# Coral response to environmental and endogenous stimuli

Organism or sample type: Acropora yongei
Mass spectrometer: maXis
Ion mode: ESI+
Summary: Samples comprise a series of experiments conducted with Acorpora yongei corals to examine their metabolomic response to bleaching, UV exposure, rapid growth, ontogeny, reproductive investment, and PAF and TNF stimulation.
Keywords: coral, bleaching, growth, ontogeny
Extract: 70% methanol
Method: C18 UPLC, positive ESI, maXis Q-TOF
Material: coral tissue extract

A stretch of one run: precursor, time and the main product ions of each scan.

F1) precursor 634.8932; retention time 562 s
226.952   999
158.964   469
294.939   312
631.369   189
364.908   178
379.913   151
293.206   148
263.122   145
430.915   137
431.369   137
632.508   137
339.929   135
431.167   135
133.102   127
227.130   127
294.971   124
335.256   124
576.470   121
632.395   121
242.049   118
439.496   118
197.083   116

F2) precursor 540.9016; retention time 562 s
200.952   999
135.002   362
107.964   199
315.906   172
296.902   169
235.086   162
185.887   159
295.104   159
226.945   153
320.874   153
291.872   150
457.318   150
380.254   141
270.982   138
222.908   135
242.932   132
388.887   132
252.883   129
538.605   126
227.961   123
418.858   123
538.323   123

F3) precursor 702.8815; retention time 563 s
226.953   999
362.928   236
158.963   211
227.959   126
641.416   113
313.111   112
294.938   106
239.120   103
393.296   85
649.633   82
364.900   79
462.774   77
336.917   68
518.851   68
270.983   65
638.848   65
320.226   64
382.895   62
174.957   61
571.850   58
430.926   56
180.054   55

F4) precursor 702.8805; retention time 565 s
226.950   999
362.923   378
158.963   225
200.952   209
294.951   207
294.933   182
125.101   180
428.843   151
280.896   149
408.887   133
226.998   124
384.391   117
530.873   115
336.931   112
556.520   112
189.086   110
406.925   108
498.899   106
300.862   103
249.106   101
421.232   101
379.296   99

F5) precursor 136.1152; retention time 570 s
121.089   999
120.081   626
136.113   329
106.066   194
107.070   114
118.067   114
134.096   102
122.095   84
94.065   48
101.114   46
103.056   45
104.047   45
119.069   42
133.990   41
93.069   40
92.051   39
117.071   34
133.091   34
118.950   25
95.086   23
106.129   20
134.151   14

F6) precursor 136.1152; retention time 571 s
121.089   999
120.081   402
106.065   278
134.097   200
122.091   132
107.078   81
132.082   44
108.081   44
133.100   41
121.065   36
118.070   34
103.054   30
91.064   27
121.163   13
121.131   11

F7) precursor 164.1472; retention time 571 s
135.104   999
134.096   860
149.121   547
148.110   371
120.083   264
107.078   151
119.067   151
103.058   148
94.069   144
134.165   144
121.087   139
136.105   137
106.063   134
122.085   127
124.079   127
91.053   123
135.054   109
135.128   93
132.081   74
150.067   46
148.133   37

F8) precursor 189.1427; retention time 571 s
134.097   999
149.118   448
148.112   196
174.110   185
175.081   164
161.117   161
135.101   155
108.899   144
175.113   141
159.103   138
173.099   129
146.088   126
150.118   103
121.960   97
134.888   79
158.093   73
135.844   67

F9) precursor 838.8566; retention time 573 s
362.929   999
430.920   727
226.952   427
498.899   316
431.915   212
294.947   194
566.887   163
835.574   155
410.256   142
344.857   140
663.805   137
704.624   137
724.836   137
569.867   135
432.914   129
173.075   127
216.929   127
200.949   124
498.852   119
695.855   114
566.920   111
452.690   109

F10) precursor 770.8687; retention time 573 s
226.950   999
362.929   862
430.909   278
431.916   197
158.965   195
498.932   149
294.933   144
249.160   139
430.840   136
566.878   124
725.774   124
227.946   122
383.112   119
768.494   119
349.190   115
483.284   115
271.917   112
279.118   112
363.930   105
267.205   102
442.321   102
566.830   102

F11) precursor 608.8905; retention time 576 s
200.951   999
226.948   265
270.991   160
336.926   142
537.382   112
268.943   107
249.185   105
263.167   105
450.859   105
202.958   103
377.036   103
263.022   101
607.371   101
310.932   100
548.414   100
177.168   98
338.939   98
337.223   96
407.251   96
158.967   90
246.078   90
607.335   88

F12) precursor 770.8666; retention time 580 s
226.951   999
362.927   254
158.963   246
430.912   245
498.907   151
356.978   133
566.923   114
227.966   110
165.084   106
253.126   101
294.947   101
371.917   99
252.876   97
243.946   95
184.075   93
441.290   90
510.887   86
570.858   86
225.103   82
408.849   82
434.468   82
768.607   80

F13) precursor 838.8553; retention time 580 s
226.950   999
430.914   984
362.928   469
294.938   276
498.910   245
310.930   194
227.962   191
421.909   185
132.985   160
432.920   160
643.834   160
106.963   154
363.923   151
431.938   145
158.966   142
462.882   142
563.842   139
627.293   133
369.900   130
347.978   127
431.909   127
243.931   124

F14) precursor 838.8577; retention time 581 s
226.952   999
362.927   648
430.917   523
498.904   420
431.912   214
472.899   181
634.844   178
659.800   173
362.979   167
416.356   164
200.949   161
678.834   156
326.898   150
416.876   150
498.095   150
158.963   147
330.264   147
459.067   145
253.108   142
465.207   142
724.303   136
711.453   134

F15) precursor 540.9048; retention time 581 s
200.952   999
158.967   245
226.953   161
507.282   156
201.958   154
179.106   135
353.180   133
202.992   125
486.833   125
270.969   122
265.963   114
501.236   114
161.018   104
297.268   104
539.223   101
170.123   99
387.134   96
468.264   91
202.886   75
539.288   73
367.124   62

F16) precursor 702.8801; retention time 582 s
226.951   999
158.964   356
362.927   311
294.935   270
430.908   127
390.281   105
393.286   99
672.435   93
265.107   91
107.966   90
475.323   90
497.793   90
289.909   87
363.932   87
431.935   87
253.136   85
200.937   81
294.991   79
634.808   79
159.964   77
556.885   77
436.875   74

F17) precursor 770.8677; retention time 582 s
226.950   999
430.914   539
362.928   533
294.934   225
431.921   183
498.900   178
634.893   175
689.510   155
404.919   153
413.250   153
441.308   143
504.883   143
242.927   140
713.472   138
189.047   133
363.924   133
184.067   128
728.342   128
198.950   123
282.884   123
414.259   115
200.956   113

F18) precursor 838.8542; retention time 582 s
362.925   999
430.911   839
226.949   504
158.962   269
498.908   211
431.915   138
439.207   131
323.256   127
395.896   127
481.159   115
567.919   113
476.882   111
600.847   111
216.924   109
364.933   109
835.397   109
615.842   107
636.810   104
227.958   102
295.045   102
337.193   102
494.836   102

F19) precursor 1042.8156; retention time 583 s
634.891   999
226.951   485
430.914   290
556.894   214
498.896   208
566.885   192
273.105   186
876.330   173
441.312   170
882.887   158
772.336   145
736.832   142
635.876   139
702.847   139
789.594   139
362.929   135
748.552   132
791.838   132
328.887   129
655.839   129
770.857   129
838.817   129

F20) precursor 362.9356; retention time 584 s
158.963   999
90.978   523
220.109   442
346.213   362
104.967   355
228.908   355
329.291   355
188.077   349
275.158   308
226.949   288
232.055   275
360.129   268
161.018   235
344.238   161

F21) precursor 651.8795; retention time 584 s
226.951   999
242.923   387
158.969   308
336.927   277
244.971   265
281.189   225
235.137   219
174.944   189
311.942   186
378.911   177
600.802   177
301.168   174
285.928   168
404.911   168
332.891   161
537.389   158
200.956   155
509.862   155
605.862   155
310.925   152
150.130   149
227.954   146

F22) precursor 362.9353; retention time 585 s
158.964   999
90.976   317
122.977   317
224.127   317
226.948   311
305.139   305
181.087   298
142.955   274
249.177   262
321.147   256
179.068   232
291.065   207
276.258   195
361.183   183
358.386   146

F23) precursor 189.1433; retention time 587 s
134.095   999
149.118   597
146.094   180
119.972   163
160.110   154
135.105   146
148.108   140
119.058   131
172.112   131
94.066   128
122.096   111
133.086   94
175.130   91
189.144   91
181.058   49

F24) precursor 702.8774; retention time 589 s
226.952   999
362.926   422
294.942   397
430.920   159
158.963   142
227.954   139
270.115   120
280.887   118
437.201   113
95.048   106
363.946   106
497.195   103
352.893   101
370.906   101
430.845   101
379.913   99
640.872   97
200.953   94
295.949   92
379.301   91
150.982   87
265.977   86

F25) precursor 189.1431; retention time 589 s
134.097   999
149.120   741
135.098   404
173.109   195
174.117   174
150.121   153
128.963   149
121.091   144
146.095   142
129.966   123
172.115   121
148.107   118
151.124   118
158.092   118
106.906   109
100.958   105
176.096   102
175.092   95
76.015   93
148.957   91
157.932   88
159.087   81

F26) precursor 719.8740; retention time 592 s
226.951   999
362.922   307
243.947   277
200.949   264
107.968   214
229.143   210
242.937   207
400.877   197
289.141   194
349.168   194
430.914   187
446.911   187
310.930   184
447.927   180
588.796   180
355.117   177
520.801   174
597.627   170
637.343   170
379.921   167
376.935   160
649.514   160

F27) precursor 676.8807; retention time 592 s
200.953   999
336.928   850
226.951   517
158.964   342
404.907   295
243.944   289
268.938   276
130.064   231
270.986   219
472.918   219
408.898   206
394.887   200
195.073   193
331.132   162
634.117   162
253.143   159
597.812   159
475.826   155
674.320   155
412.362   152
201.956   146
523.912   146

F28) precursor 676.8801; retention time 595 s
200.953   999
226.955   671
336.932   535
158.965   343
587.515   272
404.913   244
230.946   220
624.815   220
270.977   216
201.961   201
406.951   186
604.304   186
509.435   179
227.951   176
310.876   170
380.970   167
366.901   164
105.074   158
425.148   158
673.404   158
268.982   155
326.896   155

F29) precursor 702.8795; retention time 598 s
226.951   999
362.926   283
158.965   124
294.940   122
200.954   90
255.122   90
135.001   73
276.954   65
227.003   61
660.465   61
274.077   57
310.928   55
336.930   55
386.857   54
178.125   54
227.886   52
278.992   52
363.930   51
328.895   49
446.903   49
475.289   48
402.992   47

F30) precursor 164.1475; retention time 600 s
135.104   999
134.096   633
149.120   413
148.111   252
136.109   152
120.082   109
108.085   77
117.071   77
94.068   76
115.052   68
146.097   67
137.113   66
121.086   58
133.079   58
93.069   55
91.053   52
105.074   52
116.048   52
138.089   48
149.083   46
106.066   45
106.901   41

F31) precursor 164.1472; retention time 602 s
135.105   999
134.098   953
149.120   404
136.107   378
148.112   280
120.079   209
121.087   144
147.093   98
146.096   94
105.058   93
51.037   86
57.054   86
118.062   81
102.028   78
119.076   73
117.075   72
162.123   72
132.078   69
150.120   64
135.948   50
137.160   50
131.071   46

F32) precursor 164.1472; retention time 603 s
135.104   999
134.097   690
120.081   287
148.113   240
149.120   217
136.110   134
121.087   106
106.062   91
93.069   66
119.074   61
100.960   59
131.055   55
91.051   54
121.104   51
147.085   47
148.884   46
150.120   46
132.080   44
107.083   42
110.061   41
105.043   40
105.062   33

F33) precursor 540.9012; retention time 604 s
200.955   999
201.003   145
135.004   140
129.988   134
226.962   123
338.969   121
338.995   121
159.042   119
161.023   104
249.147   104
277.183   104
337.944   104
158.963   101
252.972   97
268.864   97
201.949   88
202.988   88
369.187   88
237.142   86
243.941   84
471.328   84
200.983   82

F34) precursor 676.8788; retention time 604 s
200.952   999
336.925   627
270.981   191
265.965   175
158.963   173
226.952   139
310.749   121
498.892   117
642.419   114
582.877   106
317.210   105
527.847   101
362.935   99
356.879   97
426.872   94
378.905   92
253.882   90
320.867   90
430.932   88
545.249   88
252.877   85
619.307   85

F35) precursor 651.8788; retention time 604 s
226.956   999
243.939   542
311.929   270
310.930   264
532.466   233
380.961   230
200.954   208
119.088   205
244.940   205
448.955   202
235.126   199
484.401   193
649.391   190
587.552   175
312.137   169
569.297   169
649.166   169
337.000   165
313.044   162
188.974   159
398.876   153
422.855   150

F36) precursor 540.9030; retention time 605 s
200.953   999
226.956   260
135.002   255
539.346   159
265.966   152
205.127   147
270.993   147
331.880   145
525.880   145
470.349   142
520.594   130
406.240   127
129.994   118
243.942   105
494.816   105
90.979   103
136.007   100
182.183   100
353.118   98
378.906   98
471.338   98
155.968   95

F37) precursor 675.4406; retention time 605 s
200.955   999
336.927   384
226.951   293
404.930   191
337.930   163
521.398   145
516.461   143
582.905   135
533.124   132
568.881   130
265.964   122
465.274   122
502.817   122
603.839   117
475.421   115
251.134   113
129.989   111
230.955   111
244.981   109
197.973   106
284.911   106
135.001   104

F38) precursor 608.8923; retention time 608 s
336.928   999
200.955   526
404.921   427
226.952   320
268.933   239
158.966   223
249.163   214
270.976   192
540.321   139
607.336   137
243.958   135
202.960   128
515.901   128
606.522   128
222.131   126
378.914   113
388.853   110
447.902   110
514.771   110
251.124   106
265.966   106
353.126   106

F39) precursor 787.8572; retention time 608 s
226.951   999
310.930   473
362.931   247
430.916   241
138.038   226
242.923   223
378.922   214
200.958   196
481.309   178
701.559   172
472.907   170
588.523   166
723.787   166
295.953   164
785.570   164
550.962   158
311.940   155
528.891   155
469.932   152
404.921   149
474.930   149
496.260   149

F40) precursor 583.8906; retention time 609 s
226.953   999
158.963   410
243.943   364
526.246   259
107.968   242
140.141   226
244.928   220
325.064   203
247.101   200
200.961   190
581.376   187
420.773   177
268.940   174
301.160   167
469.366   167
294.019   164
430.838   157
252.872   154
332.882   154
549.824   151
242.942   147
376.895   147

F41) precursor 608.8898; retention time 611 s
200.953   999
226.953   206
268.848   196
336.929   190
270.979   151
379.243   147
577.720   125
318.022   123
199.975   119
576.391   117
243.940   115
129.989   113
239.126   113
183.960   111
250.182   109
576.878   107
605.381   107
158.966   103
405.234   97
404.924   95
268.946   91
320.861   91

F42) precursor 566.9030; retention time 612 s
226.952   999
158.964   387
282.277   118
227.963   104
363.238   66
235.096   62
174.947   57
295.156   57
362.925   56
269.131   55
374.910   55
309.323   54
125.021   52
563.448   49
404.884   48
496.933   48
294.945   46
299.304   46
229.934   45
299.066   45
216.918   44
175.951   43

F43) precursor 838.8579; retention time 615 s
226.952   999
430.913   677
498.904   447
362.924   397
158.965   219
566.891   174
294.940   172
363.933   125
648.142   123
499.895   112
227.955   110
135.008   109
569.905   109
819.718   109
123.037   105
427.843   101
634.870   99
401.958   95
422.872   95
216.929   92
352.882   92
265.964   86

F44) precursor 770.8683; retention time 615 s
226.951   999
430.917   595
362.927   532
294.935   375
431.909   240
498.901   133
321.156   131
308.934   124
339.141   122
113.929   120
433.932   120
242.923   118
333.273   116
720.839   116
363.938   112
294.971   110
704.819   110
566.892   108
388.856   106
367.941   104
359.881   100
132.976   94

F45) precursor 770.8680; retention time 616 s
226.950   999
362.926   407
430.913   304
294.940   207
158.966   180
498.896   163
433.906   103
228.984   91
379.920   89
604.889   88
695.833   88
200.957   85
277.133   85
422.364   85
459.132   83
500.225   82
566.886   82
216.920   80
360.878   80
385.210   76
388.859   76
500.951   74

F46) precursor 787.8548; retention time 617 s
226.952   999
310.924   451
243.943   413
158.962   294
380.960   270
447.894   248
378.913   228
134.998   204
312.931   184
638.873   184
782.865   184
244.974   162
430.919   162
651.865   162
255.062   160
626.840   160
721.068   157
379.918   146
734.830   140
270.976   138
581.954   138
216.914   132

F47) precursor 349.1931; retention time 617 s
221.120   999
277.196   745
304.160   555
241.096   523
289.151   523
347.318   444

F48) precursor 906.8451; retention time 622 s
430.914   999
226.952   758
362.928   604
566.889   450
498.900   395
702.868   226
431.922   174
634.881   174
499.904   159
404.922   157
570.016   147
129.985   142
221.080   139
475.746   139
158.967   137
174.944   137
567.932   132
434.182   129
227.959   127
660.795   127
197.973   122
700.854   119

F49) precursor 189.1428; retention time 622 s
134.097   999
149.119   392
174.119   180
175.142   144
109.082   135
121.089   135
147.105   129
135.101   124
120.082   122
107.089   117
150.123   115
133.084   110
133.871   108
160.121   92
189.141   92
174.839   74
106.910   70
159.093   52
121.104   50

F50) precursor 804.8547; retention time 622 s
226.950   999
362.925   274
294.941   223
532.846   216
420.891   188
158.957   181
514.934   175
269.959   172
216.927   169
629.847   165
750.801   159
566.882   156
357.180   146
498.904   146
668.852   143
751.854   143
514.866   140
666.856   140
579.879   137
667.586   137
670.891   137
336.928   134

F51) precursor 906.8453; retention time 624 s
430.912   999
226.950   819
362.929   461
498.898   449
566.888   393
499.902   241
634.864   218
702.875   213
158.964   180
431.915   180
631.205   159
327.223   154
692.835   145
785.804   136
140.960   133
343.122   133
805.270   133
325.020   131
570.380   131
227.952   126
771.642   126
200.955   122

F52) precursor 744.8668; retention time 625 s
336.928   999
200.951   618
270.985   469
226.954   385
158.962   317
404.911   310
430.911   263
338.980   250
401.934   216
429.355   209
485.211   206
197.973   196
553.482   189
472.909   182
333.197   179
407.114   179
715.336   175
139.040   172
242.920   172
270.200   172
612.860   169
181.078   165

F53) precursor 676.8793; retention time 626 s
200.953   999
336.926   693
226.957   287
404.921   197
540.909   171
270.981   154
630.821   144
405.923   142
281.949   140
123.041   137
135.001   135
491.320   135
341.304   130
583.878   128
375.936   123
675.331   123
203.011   120
268.951   120
310.911   120
446.894   120
158.985   118
161.094   118

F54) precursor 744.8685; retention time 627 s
336.927   999
200.951   473
226.950   380
404.921   374
158.961   315
339.006   213
227.968   198
430.918   195
228.960   186
496.788   182
609.923   176
379.910   167
129.987   164
540.871   164
242.920   161
592.851   161
352.903   158
265.962   152
273.179   148
363.918   148
406.958   142
716.785   142

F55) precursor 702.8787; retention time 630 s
226.952   999
362.925   256
294.937   229
158.966   213
430.914   155
431.925   71
660.130   66
270.983   58
498.895   58
90.983   51
295.937   47
259.052   43
378.139   43
216.922   42
570.396   42
134.997   41
238.948   41
702.888   41
253.106   40
200.948   39
599.543   39
298.915   38

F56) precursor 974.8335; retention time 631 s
498.908   999
226.954   886
566.891   583
634.881   336
430.916   309
500.887   287
362.926   281
567.892   220
619.562   214
499.915   211
556.917   180
602.340   180
733.270   180
265.949   165
431.925   165
625.879   165
848.737   162
294.941   150
504.877   150
268.955   147
402.914   147
530.890   147

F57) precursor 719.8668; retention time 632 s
226.952   999
158.965   581
243.939   581
310.931   368
362.935   332
379.913   306
200.951   286
90.979   204
242.924   204
398.866   204
109.101   197
380.982   191
430.917   184
493.123   184
107.966   181
719.865   181
227.964   174
378.913   171
393.301   171
313.042   158
336.933   158
311.934   151

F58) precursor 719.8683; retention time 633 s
226.953   999
311.929   258
200.956   225
158.965   200
294.944   197
360.317   189
378.918   183
512.998   172
317.927   169
447.920   166
213.066   158
258.901   158
519.188   158
408.349   153
389.246   150
617.516   150
244.978   147
243.942   144
242.925   142
447.886   139
465.222   139
521.376   139

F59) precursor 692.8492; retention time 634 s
226.954   999
420.883   542
422.886   305
430.918   295
421.902   235
336.933   225
352.894   198
409.166   195
362.930   189
529.890   186
690.534   186
216.914   168
488.876   165
311.926   158
211.101   155
566.908   155
690.445   152
270.980   149
218.925   143
472.920   143
271.987   140
294.944   137

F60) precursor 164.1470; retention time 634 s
135.105   999
134.098   913
149.120   359
164.144   342
148.113   320
120.081   173
150.121   155
121.088   128
136.103   97
107.072   81
106.053   79
108.074   76
133.089   70
146.095   66
122.092   63
119.074   61
120.101   59
101.074   58
138.097   57
151.125   54
134.920   44
131.069   41

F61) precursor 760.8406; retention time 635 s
226.952   999
158.968   372
216.932   352
352.896   270
336.929   236
421.910   236
420.880   234
430.913   198
135.012   164
422.896   151
475.338   149
422.247   144
490.893   144
266.764   141
641.690   139
472.920   136
689.086   136
285.018   131
364.940   128
311.010   126
378.935   126
539.984   126

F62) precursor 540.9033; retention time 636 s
200.953   999
135.001   208
226.955   171
212.999   159
539.327   154
538.592   152
337.048   133
158.966   130
197.072   123
396.226   123
129.987   121
197.987   121
471.229   116
199.151   111
294.937   111
301.733   111
295.156   109
359.206   109
266.962   97
271.003   97
403.137   94
201.178   87

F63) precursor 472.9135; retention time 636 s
200.951   999
471.335   351
336.928   212
226.954   189
283.143   189
470.338   186
158.960   165
471.402   154
200.904   151
269.005   151
165.090   142
201.952   142
129.987   139
453.225   139
408.228   136
471.285   131
364.104   128
267.092   122
250.091   119
135.001   116
265.955   116
337.242   116
